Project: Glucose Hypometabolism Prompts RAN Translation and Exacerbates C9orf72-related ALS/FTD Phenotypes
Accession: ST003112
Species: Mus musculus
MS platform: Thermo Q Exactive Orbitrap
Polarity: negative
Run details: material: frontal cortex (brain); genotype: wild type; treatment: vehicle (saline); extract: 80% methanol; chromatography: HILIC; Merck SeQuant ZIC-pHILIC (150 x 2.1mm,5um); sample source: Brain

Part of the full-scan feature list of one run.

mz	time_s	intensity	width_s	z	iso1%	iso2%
156.998	608	1.4e5	112	-	-	-
101.072	608	1.2e5	11	-	-	-
145.043	608	1.1e5	9	-	-	-
188.056	608	9.0e4	8	-	-	-
257.078	608	8.9e4	9	-	-	-
157.006	608	7.0e4	4	-	-	-
127.003	608	6.7e4	6	-	-	-
113.036	608	6.4e4	31	-	-	-
168.024	608	6.3e4	10	-	-	-
127.040	608	6.2e4	16	-	-	-
103.003	608	5.0e4	12	-	-	-
396.115	608	2.4e4	7	-	-	-
294.993	609	3.7e5	31	-	-	-
140.035	609	9.4e4	83	-	-	-
293.997	609	8.8e4	9	-	-	-
120.035	609	8.1e4	19	-	-	-
89.027	609	8.0e4	16	-	-	-
221.984	609	5.9e4	25	-	-	-
125.035	610	2.9e5	15	-	-	-
205.071	610	2.0e5	12	-	-	-
123.818	610	1.8e5	13	-	-	-
102.052	610	1.4e5	4	-	-	-
144.823	610	1.2e5	5	-	-	-
181.038	610	1.0e5	11	-	-	-
874.595	610	6.9e4	6	-	-	-
97.041	610	6.1e4	11	-	-	-
128.002	610	5.2e4	15	-	-	-
318.038	610	4.2e4	6	-	-	-
109.041	611	3.8e5	14	-	-	-
255.233	611	1.5e5	464	-	-	-
216.013	611	1.1e5	7	-	-	-
307.067	611	1.1e5	9	-	-	-
102.083	611	1.1e5	9	-	-	-
102.028	611	9.4e4	12	-	-	-
81.953	611	3.7e4	15	-	-	-
118.918	611	3.4e4	15	-	-	-
521.033	612	1.8e5	18	-	-	-
145.050	612	1.6e5	38	-	-	-
163.024	612	1.4e5	13	-	-	-
811.587	612	1.2e5	12	-	-	-
162.020	612	1.1e5	7	-	-	-
249.126	612	1.0e5	11	-	-	-
128.007	612	8.8e4	12	-	-	-
376.032	612	4.9e4	15	-	-	-
250.020	613	3.6e5	11	-	-	-
84.045	613	3.5e5	14	-	-	-
999.109	613	1.7e5	11	-	-	-
102.059	613	1.7e5	12	-	-	-
125.998	613	1.2e5	12	-	-	-
102.084	613	1.1e5	7	-	-	-
102.029	613	1.1e5	9	-	-	-
646.048	613	8.5e4	12	-	-	-
253.013	613	8.4e4	11	-	-	-
126.041	613	5.4e4	7	-	-	-
133.014	615	1.1e5	19	-	-	-
808.118	615	9.4e4	13	-	-	-
125.965	615	5.2e4	13	-	-	-
115.015	615	3.0e4	43	-	-	-
415.102	616	3.2e5	15	-	-	-
106.981	616	1.3e5	13	-	-	-
273.000	616	1.2e5	20	-	-	-
812.586	616	8.0e4	9	-	-	-
936.601	616	7.3e4	11	-	-	-
124.016	617	3.3e5	13	-	-	-
124.021	617	2.3e5	13	-	-	-
123.993	617	2.1e5	12	-	-	-
124.019	617	1.7e5	18	-	-	-
123.995	617	1.4e5	15	-	-	-
286.978	617	9.8e4	22	-	-	-
683.143	617	7.7e4	7	-	-	-
503.043	617	7.1e4	8	-	-	-
128.071	617	7.0e4	4	-	-	-
627.063	617	6.8e4	9	-	-	-
170.046	617	6.4e4	20	-	-	-
558.127	618	1.0e5	8	-	-	-
185.082	618	5.5e4	8	-	-	-
157.006	618	4.5e4	31	-	-	-
697.094	619	1.6e5	7	-	-	-
290.088	619	1.0e5	14	-	-	-
173.082	619	8.4e4	19	-	-	-
128.030	619	6.5e4	22	-	-	-
335.095	619	6.0e4	14	-	-	-
168.043	620	8.6e4	8	-	-	-
139.015	620	5.9e4	28	-	-	-
412.072	620	5.0e4	6	-	-	-
416.106	620	4.5e4	11	-	-	-
127.997	620	3.9e4	8	-	-	-
123.020	622	1.6e5	32	-	-	-
199.001	622	1.3e5	11	-	-	-
334.045	622	7.4e4	14	-	-	-
166.975	622	6.0e4	8	-	-	-
300.019	622	5.8e4	11	-	-	-
324.015	622	5.2e4	11	-	-	-
207.030	622	4.4e4	20	-	-	-
151.026	622	3.8e4	28	-	-	-
129.031	622	3.8e4	35	-	-	-
269.014	622	3.6e4	9	-	-	-
140.046	622	3.6e4	24	-	-	-
180.066	622	3.1e4	7	-	-	-
164.000	623	8.4e4	14	-	-	-
305.081	623	8.2e4	8	-	-	-
147.020	623	5.4e4	23	-	-	-
490.049	623	5.3e4	10	-	-	-
171.139	623	3.8e4	12	-	-	-
171.020	623	3.8e4	22	-	-	-
215.056	623	3.3e4	7	-	-	-
126.056	623	2.9e4	5	-	-	-
217.003	624	1.5e5	28	-	-	-
500.125	624	7.6e4	10	-	-	-
166.029	624	6.6e4	10	-	-	-
912.129	624	6.1e4	8	-	-	-
131.071	624	4.5e4	20	-	-	-
154.051	624	4.2e4	36	-	-	-
199.170	624	3.2e4	19	-	-	-
224.056	624	3.0e4	8	-	-	-
279.076	624	2.7e4	19	-	-	-
99.045	624	2.6e4	8	-	-	-
314.018	625	3.4e5	14	1	9	10
115.003	625	3.4e5	20	-	-	-
122.025	625	1.7e5	26	-	-	-
263.070	625	1.5e5	10	-	-	-
364.092	625	1.2e5	17	-	-	-
254.033	625	1.2e5	24	-	-	-
156.005	625	7.8e4	102	-	-	-
124.020	625	4.2e4	10	-	-	-
164.035	625	4.2e4	26	-	-	-
99.020	625	4.1e4	24	-	-	-
229.071	625	3.2e4	19	-	-	-
300.028	625	2.7e4	7	-	-	-
787.116	626	2.4e5	12	1	34	-
315.050	626	1.5e5	17	-	-	-
196.028	626	6.2e4	18	-	-	-
143.046	626	5.9e4	22	-	-	-
157.061	626	4.1e4	19	-	-	-
138.056	626	2.7e4	6	-	-	-
87.045	626	2.6e4	11	-	-	-
264.108	628	1.1e5	12	-	-	-
378.097	628	1.1e5	8	-	-	-
144.030	628	1.0e5	25	-	-	-
116.046	628	9.9e4	11	-	-	-
130.062	628	7.2e4	19	-	-	-
237.124	628	6.9e4	25	-	-	-
371.974	628	5.3e4	12	-	-	-
121.039	628	5.2e4	86	-	-	-
128.039	628	5.2e4	16	-	-	-
140.986	628	4.8e4	23	-	-	-
213.049	628	4.2e4	5	-	-	-
132.043	628	4.1e4	8	-	-	-
226.096	628	3.5e4	16	-	-	-
113.036	629	4.0e5	12	-	-	-
540.053	629	3.1e5	13	1	20	-
170.997	629	2.2e5	35	-	-	-
305.062	629	1.6e5	11	-	-	-
298.971	629	1.4e5	14	1	17	-
375.949	629	1.4e5	13	-	-	-
123.969	629	1.0e5	6	-	-	-
140.071	629	9.8e4	30	-	-	-
194.906	629	8.5e4	18	-	-	-
234.033	629	7.2e4	19	-	-	-
187.061	629	6.8e4	26	-	-	-
248.041	629	6.2e4	12	-	-	-
73.570	629	5.5e4	12	-	-	-
95.025	629	5.4e4	22	-	-	-
356.113	629	5.3e4	8	-	-	-
281.015	629	5.2e4	11	-	-	-
152.002	629	5.0e4	11	-	-	-
122.976	629	4.4e4	19	-	-	-
360.087	629	4.4e4	12	-	-	-
320.081	629	3.7e4	17	-	-	-
191.010	629	3.5e4	11	-	-	-
100.040	629	3.5e4	25	-	-	-
160.061	629	3.1e4	11	-	-	-
73.569	629	2.7e4	12	-	-	-
112.047	629	2.4e4	5	-	-	-
323.073	630	2.4e5	11	1	14	-
299.969	630	1.6e5	14	-	-	-
319.026	630	1.1e5	17	-	-	-
89.021	630	9.2e4	45	-	-	-
305.011	630	8.7e4	10	-	-	-
589.092	630	7.8e4	7	-	-	-
176.056	630	5.9e4	23	-	-	-
89.046	630	5.8e4	17	-	-	-
173.957	630	5.0e4	18	-	-	-
139.007	630	4.5e4	31	-	-	-
431.091	630	3.9e4	19	-	-	-
150.002	630	3.1e4	19	-	-	-
182.045	630	3.0e4	19	-	-	-
170.082	630	2.8e4	16	-	-	-
128.073	630	2.6e4	33	-	-	-
179.056	631	1.8e5	18	-	-	-
136.991	631	1.5e5	146	-	-	-
125.900	631	9.3e4	19	-	-	-
161.045	631	9.2e4	36	-	-	-
110.976	631	5.7e4	10	-	-	-
161.056	631	5.5e4	14	-	-	-
266.051	631	4.1e4	6	-	-	-
417.126	631	4.0e4	8	-	-	-
327.056	631	3.3e4	17	-	-	-
322.089	631	3.1e4	5	-	-	-
94.980	632	4.0e5	26	-	-	-
231.098	632	2.2e5	13	-	-	-
232.979	632	1.4e5	18	-	-	-
253.031	632	1.1e5	16	-	-	-
141.019	632	6.5e4	18	-	-	-
218.030	632	5.9e4	18	-	-	-
523.154	632	5.9e4	11	-	-	-
179.035	632	5.8e4	22	-	-	-
147.946	632	5.6e4	20	-	-	-
165.067	632	4.1e4	37	-	-	-
174.954	632	3.7e4	13	-	-	-
313.930	632	3.5e4	8	-	-	-
201.077	632	3.3e4	17	-	-	-
360.117	632	3.1e4	7	-	-	-
155.035	632	2.9e4	22	-	-	-
402.060	632	2.9e4	10	-	-	-
149.034	632	2.7e4	13	-	-	-
150.056	632	2.6e4	16	-	-	-
383.046	634	3.6e5	33	-	-	-
123.902	634	2.7e5	54	-	-	-
235.953	634	1.8e5	16	-	-	-
256.049	634	1.5e5	24	-	-	-
171.066	634	9.6e4	29	-	-	-
144.006	634	6.5e4	28	-	-	-
215.046	634	6.1e4	12	-	-	-
877.157	634	5.7e4	10	-	-	-
679.133	634	4.9e4	7	-	-	-
239.140	634	4.2e4	18	-	-	-
320.062	634	4.1e4	13	-	-	-
347.025	634	3.9e4	12	-	-	-
154.947	634	3.6e4	16	-	-	-
341.108	634	3.4e4	12	-	-	-
119.976	634	3.2e4	17	-	-	-
117.075	634	3.2e4	19	-	-	-
149.944	634	3.0e4	13	-	-	-
454.133	634	3.0e4	6	-	-	-
152.071	634	2.8e4	13	-	-	-
168.030	634	2.8e4	10	-	-	-
250.144	634	2.7e4	14	-	-	-
169.062	634	2.5e4	22	-	-	-
126.056	634	2.4e4	5	-	-	-
429.104	635	3.8e5	8	1	13	-
440.155	635	2.2e5	10	1	19	-
296.052	635	2.0e5	11	-	-	-
99.006	635	2.0e5	22	-	-	-
388.065	635	1.9e5	8	-	-	-
365.036	635	9.7e4	17	-	-	-
184.061	635	9.2e4	32	-	-	-
405.091	635	6.2e4	7	-	-	-
465.990	635	6.2e4	10	-	-	-
141.030	635	5.3e4	28	-	-	-
466.123	635	5.1e4	19	-	-	-
189.077	635	4.9e4	22	-	-	-
387.078	635	4.5e4	6	-	-	-
127.999	635	3.8e4	18	-	-	-
284.267	635	3.4e4	13	-	-	-
159.030	635	3.4e4	25	-	-	-
119.039	635	3.2e4	16	-	-	-
191.028	635	3.1e4	8	-	-	-
135.050	635	2.3e4	11	-	-	-
361.045	636	1.8e5	10	-	-	-
404.059	636	1.2e5	11	-	-	-
321.130	636	1.2e5	11	-	-	-
451.086	636	8.4e4	7	-	-	-
166.054	636	5.3e4	17	-	-	-
174.992	636	4.4e4	22	-	-	-
148.061	636	4.3e4	13	-	-	-
357.067	636	4.3e4	13	-	-	-
153.019	636	4.1e4	33	-	-	-
321.046	636	3.3e4	17	-	-	-
127.076	636	3.1e4	17	-	-	-
139.051	636	2.8e4	6	-	-	-
295.078	637	1.8e5	7	1	26	-
356.103	637	1.0e5	11	-	-	-
186.038	637	7.6e4	13	-	-	-
175.013	637	5.2e4	22	-	-	-
318.022	637	4.4e4	7	-	-	-
431.141	637	3.6e4	5	-	-	-
200.056	637	3.0e4	7	-	-	-
576.101	637	2.7e4	6	-	-	-
155.071	637	2.6e4	22	-	-	-
454.170	639	2.9e5	7	1	15	-
190.051	639	6.9e4	11	-	-	-
299.103	639	6.3e4	7	-	-	-
130.014	639	6.0e4	28	-	-	-
104.063	639	5.8e4	13	-	-	-
213.967	639	5.6e4	11	-	-	-
182.012	639	5.2e4	6	-	-	-
377.002	639	4.0e4	10	-	-	-
163.040	639	3.8e4	24	-	-	-
279.997	639	3.1e4	5	-	-	-
421.157	639	3.1e4	8	-	-	-
365.002	639	3.0e4	8	-	-	-
442.961	639	2.9e4	6	-	-	-
209.934	640	2.2e5	6	-	-	-
286.912	640	1.3e5	6	-	-	-
346.991	640	9.4e4	11	-	-	-
364.984	640	7.7e4	13	-	-	-
275.054	640	7.2e4	6	-	-	-
181.966	640	7.2e4	5	-	-	-
211.931	640	6.8e4	7	-	-	-
193.014	640	5.5e4	14	-	-	-
232.924	640	5.4e4	14	-	-	-
278.999	640	5.4e4	6	-	-	-
169.098	640	4.8e4	25	-	-	-
344.075	640	4.8e4	7	-	-	-
285.986	640	4.0e4	6	-	-	-
191.009	640	4.0e4	11	-	-	-
115.076	640	3.7e4	24	-	-	-
108.045	640	3.7e4	22	-	-	-
149.024	640	3.2e4	23	-	-	-
203.056	640	2.7e4	19	-	-	-
72.009	641	2.1e5	12	-	-	-
131.082	641	2.1e5	7	-	-	-
217.063	641	1.7e5	6	-	-	-
390.981	641	1.7e5	10	-	-	-
372.970	641	1.6e5	26	-	-	-
377.085	641	1.4e5	11	-	-	-
210.065	641	1.4e5	6	-	-	-
269.014	641	1.1e5	8	-	-	-
250.093	641	1.1e5	11	-	-	-
272.007	641	1.0e5	6	-	-	-
244.023	641	9.6e4	13	-	-	-
278.068	641	7.7e4	8	-	-	-
181.038	641	6.6e4	6	-	-	-
157.087	641	6.0e4	50	-	-	-
212.928	641	5.3e4	7	-	-	-
379.082	641	4.9e4	6	-	-	-
389.985	641	4.9e4	16	-	-	-
212.062	641	4.6e4	6	-	-	-
215.033	641	4.5e4	12	-	-	-
155.065	641	3.3e4	8	-	-	-
101.061	641	3.3e4	18	-	-	-
140.012	642	1.8e5	10	-	-	-
146.046	642	1.7e5	25	-	-	-
199.001	642	1.5e5	11	-	-	-
275.092	642	1.4e5	8	-	-	-
277.086	642	8.1e4	28	-	-	-
105.032	642	6.7e4	11	-	-	-
197.808	642	6.6e4	17	-	-	-
161.994	642	6.4e4	7	-	-	-
698.078	642	5.5e4	6	-	-	-
168.030	642	3.8e4	15	-	-	-
561.111	643	2.9e5	10	1	21	-
157.123	643	2.6e5	38	-	-	-
307.114	643	1.5e5	11	-	-	-
233.154	643	1.2e5	48	-	-	-
313.004	643	1.1e5	19	-	-	-
304.048	643	9.5e4	6	-	-	-
332.059	643	6.0e4	10	-	-	-
444.107	643	5.8e4	10	-	-	-
300.039	643	5.0e4	33	-	-	-
240.112	643	4.7e4	10	-	-	-
307.073	643	4.6e4	7	-	-	-
208.996	643	4.1e4	8	-	-	-
215.993	643	4.1e4	12	-	-	-
291.065	643	3.0e4	7	-	-	-
165.019	644	3.1e5	35	1	15	-
132.954	644	2.1e5	13	-	-	-
586.178	644	2.0e5	8	-	-	-
502.010	644	2.0e5	8	-	-	-
246.057	644	1.1e5	18	-	-	-
520.020	644	8.5e4	7	-	-	-
302.055	644	7.5e4	9	-	-	-
345.880	644	7.0e4	6	-	-	-
142.009	644	6.1e4	6	-	-	-
654.177	644	5.1e4	6	-	-	-
451.098	644	4.9e4	7	-	-	-
172.001	644	4.8e4	27	-	-	-
218.047	644	4.8e4	9	-	-	-
192.958	644	4.7e4	12	-	-	-
688.171	644	4.3e4	5	-	-	-
132.946	644	3.9e4	13	-	-	-
195.811	644	3.5e4	13	-	-	-
206.030	646	3.3e5	32	-	-	-
163.025	646	1.9e5	9	-	-	-
259.093	646	1.6e5	11	-	-	-
94.925	646	1.4e5	14	-	-	-
83.014	646	1.4e5	17	-	-	-
166.044	646	8.3e4	16	-	-	-
228.984	646	8.1e4	9	-	-	-
167.836	646	7.5e4	13	-	-	-
655.161	646	7.1e4	5	-	-	-
546.066	646	6.9e4	5	-	-	-
243.027	646	6.8e4	7	-	-	-
214.996	646	6.5e4	7	-	-	-
312.884	646	6.4e4	11	-	-	-
103.004	646	5.8e4	8	-	-	-
320.092	646	5.5e4	9	-	-	-
229.085	646	5.1e4	7	-	-	-
313.880	646	4.9e4	7	-	-	-
246.020	646	4.6e4	14	-	-	-
174.829	646	4.3e4	8	-	-	-
132.868	647	4.0e5	11	-	-	-
305.045	647	3.8e5	21	-	-	-
114.056	647	3.2e5	19	-	-	-
556.093	647	2.9e5	11	1	27	-
71.014	647	2.9e5	13	-	-	-
378.104	647	2.3e5	8	-	-	-
134.895	647	2.2e5	17	-	-	-
92.928	647	1.8e5	14	-	-	-
